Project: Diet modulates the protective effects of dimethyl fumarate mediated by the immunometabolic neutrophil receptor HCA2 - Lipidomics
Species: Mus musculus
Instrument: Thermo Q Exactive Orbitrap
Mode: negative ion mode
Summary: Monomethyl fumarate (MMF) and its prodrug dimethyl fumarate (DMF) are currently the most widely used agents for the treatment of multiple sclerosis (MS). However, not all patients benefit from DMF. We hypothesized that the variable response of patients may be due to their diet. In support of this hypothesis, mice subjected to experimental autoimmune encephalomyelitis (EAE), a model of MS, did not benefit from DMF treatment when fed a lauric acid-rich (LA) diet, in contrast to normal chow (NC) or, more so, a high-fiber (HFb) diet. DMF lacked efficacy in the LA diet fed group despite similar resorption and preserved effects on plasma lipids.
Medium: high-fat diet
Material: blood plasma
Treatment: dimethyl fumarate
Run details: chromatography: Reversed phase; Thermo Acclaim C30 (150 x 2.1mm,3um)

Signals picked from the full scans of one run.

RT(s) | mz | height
349 | 496.949 | 4.2e4
349 | 582.882 | 4.1e4
349 | 362.167 | 4.1e4
349 | 419.240 | 4.0e4
352 | 409.312 | 7.6e5
352 | 650.440 | 2.9e5
352 | 590.420 | 2.3e5
352 | 283.264 | 2.3e5
352 | 315.042 | 2.1e5
352 | 351.252 | 1.7e5
352 | 657.500 | 1.7e5
352 | 503.412 | 1.6e5
352 | 589.519 | 1.5e5
352 | 378.154 | 1.3e5
352 | 344.999 | 1.3e5
352 | 534.927 | 8.8e4
352 | 547.958 | 8.5e4
352 | 413.223 | 8.2e4
352 | 451.380 | 7.9e4
352 | 592.369 | 7.2e4
352 | 905.522 | 6.9e4
352 | 677.436 | 6.1e4
352 | 510.882 | 5.4e4
352 | 412.193 | 4.3e4
352 | 353.201 | 4.2e4
354 | 1342.750 | 2.7e5
354 | 717.521 | 2.5e5
354 | 881.521 | 9.9e4
354 | 578.870 | 6.2e4
354 | 683.934 | 4.9e4
354 | 785.509 | 4.9e4
355 | 780.548 | 4.6e4
358 | 624.426 | 6.7e5
358 | 564.405 | 5.4e5
358 | 971.628 | 6.3e4
358 | 828.390 | 6.3e4
358 | 593.407 | 5.3e4
358 | 1032.353 | 4.7e4
360 | 692.414 | 1.0e5
360 | 760.402 | 8.2e4
360 | 964.365 | 4.7e4
360 | 901.549 | 3.9e4
363 | 1368.767 | 2.2e5
363 | 786.511 | 6.5e4
363 | 1436.756 | 4.4e4
364 | 575.470 | 1.7e5
364 | 602.448 | 6.7e4
366 | 490.358 | 7.0e4
366 | 536.390 | 7.0e4
367 | 573.454 | 2.1e5
367 | 595.436 | 7.5e4
367 | 866.558 | 4.9e4
369 | 560.437 | 2.0e5
369 | 590.448 | 1.8e5
369 | 552.413 | 4.3e4
370 | 842.558 | 1.7e5
371 | 780.548 | 2.2e5
371 | 841.504 | 4.9e4
371 | 848.536 | 4.1e4
373 | 746.500 | 8.3e4
377 | 604.463 | 5.1e5
377 | 762.510 | 2.8e5
377 | 705.521 | 1.3e5
377 | 645.500 | 8.0e4
377 | 818.557 | 6.3e4
377 | 1339.707 | 6.2e4
377 | 1550.846 | 4.8e4
377 | 868.463 | 4.8e4
379 | 1394.780 | 7.4e4
382 | 769.552 | 8.3e4
384 | 911.463 | 9.0e4
384 | 750.537 | 5.5e4
384 | 704.533 | 5.0e4
384 | 465.396 | 4.1e4
385 | 1119.716 | 2.6e5
385 | 1534.850 | 2.1e5
385 | 1602.837 | 5.8e4
385 | 586.452 | 4.9e4
387 | 1356.766 | 5.1e5
387 | 1424.755 | 1.1e5
387 | 903.466 | 9.4e4
387 | 637.433 | 6.6e4
387 | 1492.739 | 5.9e4
388 | 817.505 | 2.0e5
388 | 735.531 | 1.8e5
388 | 1470.813 | 1.6e5
388 | 616.463 | 1.5e5
388 | 782.500 | 9.6e4
390 | 829.489 | 7.0e4
390 | 675.510 | 6.8e4
390 | 1323.711 | 4.9e4
390 | 1337.722 | 4.2e4
391 | 738.510 | 1.8e5
391 | 854.500 | 1.5e5
391 | 531.443 | 1.2e5
391 | 925.524 | 1.1e5
391 | 1269.734 | 6.3e4
391 | 731.536 | 4.9e4
391 | 553.425 | 4.4e4
391 | 1456.778 | 4.2e4
